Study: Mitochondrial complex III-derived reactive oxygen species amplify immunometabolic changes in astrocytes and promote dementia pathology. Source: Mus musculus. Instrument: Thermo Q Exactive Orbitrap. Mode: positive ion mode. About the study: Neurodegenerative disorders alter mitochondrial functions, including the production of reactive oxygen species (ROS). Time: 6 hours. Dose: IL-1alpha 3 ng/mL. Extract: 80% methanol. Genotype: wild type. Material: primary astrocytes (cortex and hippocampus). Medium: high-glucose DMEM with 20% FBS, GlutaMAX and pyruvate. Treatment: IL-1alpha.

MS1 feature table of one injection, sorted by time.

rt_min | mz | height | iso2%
0.67 | 118.089 | 6.5e4 | -
0.99 | 85.076 | 3.3e5 | -
0.99 | 145.097 | 4.7e4 | -
1.53 | 159.076 | 1.1e5 | -
1.53 | 199.119 | 9.8e4 | -
1.53 | 197.103 | 3.3e4 | -
1.55 | 144.927 | 3.7e4 | -
1.60 | 128.953 | 1.3e5 | -
1.60 | 206.027 | 3.2e4 | -
1.67 | 83.063 | 3.9e4 | -
1.69 | 569.362 | 3.2e5 | -
1.69 | 413.265 | 1.6e5 | -
1.69 | 387.289 | 9.4e4 | -
1.69 | 569.383 | 7.3e4 | -
1.69 | 207.077 | 7.1e4 | -
1.69 | 84.057 | 5.1e4 | -
1.71 | 361.273 | 1.7e5 | -
1.71 | 862.557 | 1.6e5 | -
1.71 | 90.065 | 1.4e5 | -
1.71 | 864.573 | 1.2e5 | -
1.71 | 886.556 | 1.2e5 | -
1.71 | 860.541 | 1.1e5 | -
1.71 | 604.495 | 1.1e5 | -
1.71 | 385.273 | 1.0e5 | -
1.71 | 655.334 | 8.9e4 | -
1.71 | 592.461 | 8.1e4 | -
1.71 | 772.524 | 7.8e4 | -
1.71 | 459.385 | 6.6e4 | -
1.71 | 695.357 | 5.9e4 | -
1.71 | 491.291 | 5.0e4 | -
1.71 | 547.402 | 4.9e4 | -
1.71 | 429.239 | 4.7e4 | -
1.71 | 890.584 | 4.5e4 | -
1.71 | 889.576 | 4.3e4 | -
1.71 | 884.541 | 4.1e4 | -
1.73 | 492.323 | 3.6e5 | -
1.73 | 662.570 | 2.8e5 | -
1.73 | 660.555 | 2.3e5 | -
1.73 | 950.632 | 1.8e5 | -
1.73 | 518.368 | 1.2e5 | -
1.73 | 475.296 | 1.2e5 | -
1.73 | 762.504 | 1.2e5 | -
1.73 | 746.481 | 1.1e5 | -
1.73 | 603.427 | 1.1e5 | -
1.73 | 828.549 | 1.0e5 | -
1.73 | 81.504 | 1.0e5 | -
1.73 | 758.220 | 8.8e4 | -
1.73 | 517.391 | 8.6e4 | -
1.73 | 167.033 | 8.6e4 | -
1.73 | 121.028 | 7.7e4 | -
1.73 | 373.321 | 7.6e4 | -
1.73 | 545.386 | 7.4e4 | -
1.73 | 634.539 | 7.2e4 | -
1.73 | 87.174 | 6.8e4 | -
1.73 | 92.507 | 6.4e4 | -
1.73 | 690.456 | 5.7e4 | -
1.73 | 605.455 | 5.5e4 | -
1.73 | 966.627 | 5.4e4 | -
1.73 | 73.715 | 3.3e4 | -
1.75 | 449.336 | 3.6e5 | -
1.75 | 279.158 | 2.9e5 | -
1.75 | 820.583 | 2.8e5 | -
1.75 | 854.566 | 2.7e5 | -
1.75 | 882.598 | 2.4e5 | -
1.75 | 884.613 | 2.2e5 | -
1.75 | 339.288 | 9.6e4 | -
1.75 | 157.667 | 6.6e4 | -
1.75 | 84.730 | 4.4e4 | -
1.77 | 822.597 | 3.5e5 | -
1.77 | 820.618 | 3.5e5 | -
1.77 | 837.547 | 2.6e5 | -
1.77 | 654.330 | 2.5e5 | -
1.77 | 822.634 | 2.0e5 | -
1.77 | 570.456 | 1.7e5 | -
1.77 | 818.566 | 1.4e5 | -
1.77 | 752.519 | 1.1e5 | -
1.77 | 888.569 | 1.1e5 | -
1.77 | 684.202 | 1.0e5 | -
1.77 | 464.372 | 1.0e5 | -
1.77 | 842.586 | 9.9e4 | -
1.77 | 512.415 | 9.7e4 | -
1.77 | 817.589 | 9.1e4 | -
1.77 | 678.475 | 8.6e4 | -
1.77 | 726.504 | 7.9e4 | -
1.77 | 87.397 | 7.4e4 | -
1.77 | 81.169 | 6.3e4 | -
1.77 | 92.843 | 5.1e4 | -
1.77 | 157.664 | 4.4e4 | -
1.77 | 162.084 | 4.0e4 | -
1.77 | 196.004 | 3.9e4 | -
1.77 | 78.502 | 3.6e4 | -
1.79 | 778.536 | 3.6e5 | -
1.79 | 860.613 | 3.5e5 | -
1.79 | 89.953 | 3.4e5 | -
1.79 | 790.571 | 3.4e5 | -
1.79 | 87.062 | 3.1e5 | -
1.79 | 86.949 | 2.7e5 | -
1.79 | 89.840 | 2.6e5 | -
1.79 | 89.617 | 2.4e5 | -
1.79 | 90.177 | 2.2e5 | -
1.79 | 87.398 | 2.2e5 | -
1.79 | 862.628 | 2.0e5 | -
1.79 | 886.627 | 1.8e5 | -
1.79 | 84.618 | 1.8e5 | -
1.79 | 824.612 | 1.8e5 | -
1.79 | 728.556 | 1.6e5 | 24
1.79 | 740.556 | 1.6e5 | -
1.79 | 764.557 | 1.5e5 | -
1.79 | 663.574 | 1.4e5 | -
1.79 | 89.951 | 1.3e5 | -
1.79 | 614.482 | 1.3e5 | -
1.79 | 468.389 | 1.3e5 | -
1.79 | 880.581 | 1.2e5 | -
1.79 | 86.727 | 1.2e5 | -
1.79 | 92.732 | 1.1e5 | -
1.79 | 87.061 | 1.1e5 | -
1.79 | 628.537 | 1.1e5 | -
1.79 | 84.731 | 1.1e5 | -
1.79 | 89.729 | 1.1e5 | -
1.79 | 702.505 | 1.0e5 | -
1.79 | 87.175 | 1.0e5 | -
1.79 | 81.728 | 1.0e5 | -
1.79 | 92.956 | 9.7e4 | -
1.79 | 89.616 | 9.7e4 | -
1.79 | 244.190 | 9.7e4 | -
1.79 | 772.618 | 9.6e4 | -
1.79 | 864.647 | 9.2e4 | -
1.79 | 538.518 | 8.1e4 | -
1.79 | 350.326 | 7.9e4 | -
1.79 | 85.393 | 7.6e4 | -
1.79 | 90.176 | 7.0e4 | -
1.79 | 85.169 | 5.8e4 | -
1.79 | 600.466 | 4.8e4 | -
1.79 | 87.509 | 4.3e4 | -
1.79 | 87.173 | 4.2e4 | -
1.79 | 88.288 | 4.0e4 | -
1.79 | 113.132 | 3.9e4 | -
1.79 | 554.175 | 3.6e4 | -
1.79 | 261.148 | 3.3e4 | -
1.81 | 718.572 | 3.5e5 | -
1.81 | 744.588 | 3.5e5 | -
1.81 | 84.284 | 2.5e5 | -
1.81 | 716.556 | 2.5e5 | -
1.81 | 438.378 | 2.0e5 | -
1.81 | 81.392 | 1.9e5 | -
1.81 | 526.431 | 1.9e5 | -
1.81 | 482.404 | 1.8e5 | -
1.81 | 184.073 | 1.8e5 | -
1.81 | 738.505 | 1.7e5 | -
1.81 | 702.538 | 1.5e5 | -
1.81 | 738.540 | 1.3e5 | -
1.81 | 625.518 | 1.3e5 | -
1.81 | 394.352 | 1.3e5 | -
1.81 | 887.561 | 1.2e5 | -
1.81 | 399.250 | 1.2e5 | -
1.81 | 424.362 | 1.2e5 | -
1.81 | 763.508 | 1.1e5 | -
1.81 | 885.616 | 1.1e5 | -
1.81 | 816.587 | 1.1e5 | -
1.81 | 81.169 | 1.0e5 | -
1.81 | 84.283 | 9.6e4 | -
1.81 | 690.504 | 9.5e4 | -
1.81 | 87.510 | 9.2e4 | -
1.81 | 556.441 | 9.1e4 | -
1.81 | 885.546 | 9.1e4 | -
1.81 | 150.026 | 9.0e4 | -
1.81 | 436.341 | 8.3e4 | -
1.83 | 742.536 | 2.9e5 | -
1.83 | 780.586 | 2.8e5 | -
1.83 | 81.617 | 2.3e5 | -
1.83 | 81.505 | 2.0e5 | -
1.83 | 823.601 | 1.7e5 | -
1.83 | 694.537 | 1.4e5 | -
1.83 | 866.635 | 1.3e5 | -
1.83 | 810.523 | 1.1e5 | -
1.83 | 354.336 | 1.0e5 | -
1.83 | 78.503 | 9.3e4 | -
1.83 | 191.053 | 8.3e4 | -
1.83 | 87.622 | 8.2e4 | -
1.83 | 259.169 | 8.2e4 | -
1.83 | 742.569 | 5.4e4 | -
1.83 | 192.864 | 4.2e4 | -
1.83 | 196.008 | 4.1e4 | -
1.83 | 454.373 | 3.8e4 | -
1.83 | 186.592 | 3.5e4 | -
1.85 | 840.572 | 3.5e5 | -
1.85 | 902.573 | 3.0e5 | -
1.85 | 716.521 | 1.9e5 | -
1.85 | 692.520 | 1.6e5 | -
1.85 | 760.512 | 1.5e5 | -
1.85 | 876.557 | 1.4e5 | -
1.85 | 416.214 | 1.4e5 | -
1.85 | 352.320 | 1.2e5 | -
1.85 | 818.637 | 1.2e5 | -
1.85 | 412.389 | 1.0e5 | -
1.85 | 658.509 | 1.0e5 | -
1.85 | 329.153 | 9.7e4 | -
1.85 | 760.525 | 9.2e4 | -
1.85 | 336.325 | 8.8e4 | -
1.85 | 680.520 | 8.5e4 | -
1.85 | 170.117 | 8.4e4 | -
1.85 | 133.063 | 7.4e4 | -
1.85 | 81.616 | 7.0e4 | -
1.85 | 83.392 | 6.5e4 | -
1.85 | 753.525 | 4.6e4 | -
1.85 | 644.492 | 3.5e4 | -
1.87 | 448.362 | 2.4e5 | -
1.87 | 627.533 | 2.1e5 | -
1.87 | 342.199 | 1.8e5 | -
1.87 | 737.577 | 1.8e5 | -
1.87 | 678.505 | 1.7e5 | -
1.87 | 811.666 | 1.6e5 | -
1.87 | 486.306 | 1.5e5 | -
1.87 | 785.648 | 1.4e5 | -
1.87 | 566.302 | 1.3e5 | -
1.87 | 226.180 | 1.1e5 | -
1.87 | 823.637 | 1.1e5 | -
1.87 | 802.535 | 7.4e4 | -
1.87 | 706.586 | 6.6e4 | -
1.87 | 788.550 | 5.0e4 | -
1.87 | 824.577 | 4.3e4 | -
1.89 | 172.133 | 1.4e5 | -
1.89 | 757.620 | 1.2e5 | -
1.89 | 326.305 | 1.1e5 | -
1.89 | 720.585 | 1.0e5 | -
1.89 | 243.182 | 8.4e4 | -
1.89 | 749.585 | 8.1e4 | -
1.89 | 380.336 | 7.9e4 | -
1.89 | 771.606 | 7.6e4 | -
1.89 | 498.399 | 7.2e4 | -
1.91 | 323.184 | 1.8e5 | -
1.91 | 115.123 | 1.3e5 | -
1.91 | 442.337 | 1.1e5 | -
1.91 | 840.619 | 8.9e4 | -
1.91 | 358.277 | 8.4e4 | -
1.91 | 430.279 | 7.4e4 | -
1.91 | 877.561 | 7.0e4 | -
1.91 | 867.638 | 6.3e4 | -
1.93 | 689.557 | 2.3e5 | -
1.93 | 387.192 | 1.6e5 | -
1.93 | 445.245 | 1.5e5 | -
1.93 | 78.173 | 1.3e5 | -
1.93 | 868.649 | 1.1e5 | -
1.93 | 812.672 | 8.5e4 | -
1.93 | 834.526 | 8.1e4 | -
1.93 | 673.527 | 7.9e4 | -
1.93 | 370.331 | 7.8e4 | -
1.93 | 371.351 | 7.2e4 | -
1.93 | 228.232 | 5.8e4 | -
1.93 | 444.379 | 5.4e4 | -
1.93 | 799.667 | 5.4e4 | -
1.93 | 792.621 | 5.1e4 | -
1.95 | 813.681 | 3.4e5 | -
1.95 | 384.295 | 2.5e5 | -
1.95 | 230.175 | 1.5e5 | -
1.95 | 358.221 | 1.5e5 | -
1.95 | 440.280 | 1.4e5 | -
1.95 | 486.345 | 1.3e5 | -
1.95 | 759.633 | 1.3e5 | -
1.95 | 762.528 | 1.2e5 | -
1.95 | 572.335 | 1.1e5 | -
1.95 | 717.589 | 1.1e5 | -
1.95 | 725.556 | 1.1e5 | -
1.95 | 258.242 | 8.4e4 | -
1.95 | 367.268 | 8.1e4 | -
1.95 | 195.138 | 7.8e4 | -
1.95 | 819.639 | 7.3e4 | -
1.95 | 446.274 | 6.0e4 | -
1.95 | 404.219 | 6.0e4 | -
1.95 | 395.242 | 6.0e4 | -
1.95 | 188.128 | 5.8e4 | -
1.95 | 78.172 | 5.2e4 | -
1.97 | 675.542 | 2.8e5 | -
1.97 | 356.261 | 2.1e5 | -
1.97 | 172.169 | 1.7e5 | -
1.97 | 485.357 | 8.5e4 | -
1.97 | 429.248 | 7.5e4 | -
1.97 | 650.438 | 6.5e4 | -
1.99 | 309.159 | 2.0e5 | -
1.99 | 288.289 | 2.0e5 | -
1.99 | 228.195 | 2.0e5 | -
1.99 | 213.148 | 1.1e5 | -
1.99 | 558.318 | 1.1e5 | -
1.99 | 379.248 | 9.7e4 | -
1.99 | 125.107 | 6.4e4 | -
1.99 | 388.316 | 5.5e4 | -
1.99 | 550.350 | 5.4e4 | -
1.99 | 772.523 | 5.2e4 | -
2.01 | 288.253 | 1.9e5 | -
2.01 | 199.180 | 1.6e5 | -
2.01 | 159.157 | 1.6e5 | -
2.01 | 554.287 | 1.5e5 | -
2.01 | 419.239 | 1.1e5 | -
2.01 | 269.099 | 8.4e4 | -
2.01 | 815.690 | 5.3e4 | -
2.01 | 308.206 | 5.3e4 | -
2.01 | 123.080 | 5.2e4 | -
2.01 | 185.291 | 4.6e4 | -
2.03 | 309.226 | 3.7e5 | -
2.03 | 572.370 | 2.9e5 | -
2.03 | 326.253 | 2.4e5 | -
2.03 | 556.303 | 1.2e5 | -
2.03 | 285.094 | 9.1e4 | -
2.03 | 297.084 | 8.0e4 | -
2.03 | 536.406 | 7.4e4 | -
2.03 | 313.237 | 6.8e4 | -
2.03 | 148.096 | 6.5e4 | -
2.03 | 118.065 | 6.0e4 | -
2.03 | 740.462 | 5.1e4 | -
2.05 | 509.379 | 1.3e5 | -
2.05 | 291.179 | 1.3e5 | -
2.05 | 450.357 | 1.2e5 | -
2.05 | 295.226 | 8.9e4 | -
2.05 | 237.196 | 6.4e4 | -
2.05 | 244.227 | 6.1e4 | -
2.05 | 552.401 | 5.2e4 | -
2.05 | 371.290 | 4.9e4 | -
2.07 | 530.287 | 3.5e5 | -
2.07 | 330.263 | 1.4e5 | -
2.07 | 207.159 | 1.1e5 | -
2.07 | 454.388 | 8.5e4 | -
2.07 | 218.153 | 7.8e4 | -
2.07 | 357.235 | 7.2e4 | -
2.07 | 143.118 | 5.8e4 | -
2.09 | 506.360 | 2.5e5 | -
2.09 | 573.373 | 9.3e4 | -
2.09 | 508.303 | 8.1e4 | -
2.09 | 536.370 | 7.0e4 | -
2.09 | 296.258 | 5.2e4 | -
2.09 | 798.536 | 4.8e4 | -
2.11 | 570.354 | 3.4e5 | -
2.11 | 550.386 | 1.6e5 | -
2.11 | 609.387 | 1.1e5 | -
2.11 | 696.436 | 8.9e4 | -
2.11 | 436.354 | 8.1e4 | -
2.11 | 495.363 | 6.8e4 | -
2.11 | 360.362 | 4.8e4 | -
2.11 | 332.069 | 4.6e4 | -
2.13 | 424.341 | 3.1e5 | -
2.13 | 568.338 | 2.9e5 | -
2.13 | 652.410 | 2.1e5 | -
2.13 | 230.211 | 1.5e5 | -
2.13 | 429.376 | 1.3e5 | -
2.13 | 538.386 | 9.1e4 | -
2.13 | 368.351 | 5.9e4 | -
2.13 | 267.195 | 5.2e4 | -
2.15 | 434.338 | 1.8e5 | -
2.15 | 412.341 | 1.3e5 | -
2.15 | 414.357 | 1.2e5 | -
2.17 | 608.384 | 3.1e5 | -
2.17 | 494.360 | 2.4e5 | -
2.17 | 446.325 | 1.6e5 | -
2.17 | 297.242 | 8.1e4 | -
2.17 | 302.232 | 7.2e4 | -
2.17 | 318.300 | 6.6e4 | -
2.17 | 285.205 | 5.8e4 | -
2.17 | 451.360 | 4.4e4 | -
2.17 | 204.138 | 4.3e4 | -
2.17 | 117.066 | 4.2e4 | -
2.17 | 311.184 | 3.8e4 | -
2.19 | 216.195 | 2.1e5 | -
2.19 | 290.268 | 8.5e4 | -
2.19 | 562.326 | 6.0e4 | -
2.19 | 397.313 | 4.8e4 | -
2.19 | 115.075 | 4.6e4 | -
2.19 | 237.169 | 4.4e4 | -
2.19 | 234.148 | 4.2e4 | -
2.19 | 257.222 | 4.2e4 | -
2.19 | 344.242 | 4.1e4 | -
2.21 | 422.325 | 1.0e5 | -
2.21 | 425.345 | 8.4e4 | -
2.21 | 566.321 | 7.6e4 | -
2.21 | 548.371 | 7.5e4 | -
2.21 | 435.342 | 6.4e4 | -
2.21 | 436.253 | 6.0e4 | -
2.21 | 501.335 | 5.3e4 | -
2.21 | 315.252 | 5.2e4 | -
2.21 | 560.310 | 4.7e4 | -
2.21 | 116.107 | 4.7e4 | -
2.21 | 342.336 | 4.7e4 | -
2.21 | 259.190 | 4.5e4 | -
2.21 | 241.227 | 3.6e4 | -
2.23 | 466.328 | 3.3e5 | -
2.23 | 508.339 | 2.6e5 | -
2.23 | 526.292 | 2.2e5 | -
2.23 | 386.326 | 1.4e5 | -
2.23 | 530.322 | 1.0e5 | -
2.23 | 528.308 | 9.6e4 | -
2.23 | 465.316 | 6.6e4 | -
2.23 | 582.423 | 5.8e4 | -
2.23 | 84.057 | 5.8e4 | -
2.23 | 532.337 | 5.6e4 | -
2.23 | 555.395 | 5.3e4 | -
2.23 | 133.063 | 4.3e4 | -
2.23 | 413.344 | 3.8e4 | -
2.23 | 151.061 | 3.8e4 | -
2.25 | 274.273 | 3.2e5 | -
2.25 | 396.310 | 1.8e5 | -
2.25 | 482.360 | 1.7e5 | -
2.25 | 246.152 | 1.5e5 | -
